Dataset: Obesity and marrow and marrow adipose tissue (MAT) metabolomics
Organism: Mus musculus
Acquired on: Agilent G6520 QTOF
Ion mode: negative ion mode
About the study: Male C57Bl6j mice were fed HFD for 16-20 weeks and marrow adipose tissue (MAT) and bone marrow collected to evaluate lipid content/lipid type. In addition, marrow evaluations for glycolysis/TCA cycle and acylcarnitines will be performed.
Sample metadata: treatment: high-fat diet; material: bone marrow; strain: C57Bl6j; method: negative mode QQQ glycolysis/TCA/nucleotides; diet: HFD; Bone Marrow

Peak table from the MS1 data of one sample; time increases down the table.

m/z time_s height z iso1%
931.415 1230 1.2e3 2 93
620.608 1233 1.5e3 3 89
546.209 1233 1.3e3 1 54
59.014 1234 2.4e3 - -
195.811 1234 1.4e3 - -
85.030 1235 5.0e3 - -
666.035 1235 2.1e3 1 23
650.055 1236 1.9e3 - -
463.267 1236 1.4e3 - -
184.986 1238 2.3e3 - -
325.032 1238 1.6e3 - -
313.533 1238 1.2e3 - -
407.282 1242 1.3e3 - -
210.932 1245 2.6e3 - -
1035.521 1245 2.1e3 - -
314.028 1246 2.0e3 - -
327.017 1246 1.2e3 - -
1035.273 1247 1.7e3 2 96
690.044 1248 5.0e3 1 28
666.029 1249 3.1e3 - -
650.055 1251 3.6e3 - -
313.532 1252 2.6e3 - -
134.048 1252 1.1e3 - -
364.038 1253 2.0e3 - -
747.014 1254 1.5e3 - -
347.044 1255 4.0e3 - -
385.017 1255 2.4e3 - -
146.046 1255 2.1e3 - -
346.057 1255 2.0e3 - -
133.015 1255 1.7e3 - -
174.041 1255 1.5e3 - -
400.993 1256 1.5e3 - -
287.913 1258 1.6e3 - -
258.922 1260 1.9e3 - -
233.925 1261 2.4e3 - -
370.870 1262 1.2e3 - -
234.922 1263 2.5e3 1 13
325.022 1263 2.1e3 - -
336.900 1264 1.8e3 1 27
463.268 1264 1.4e3 - -
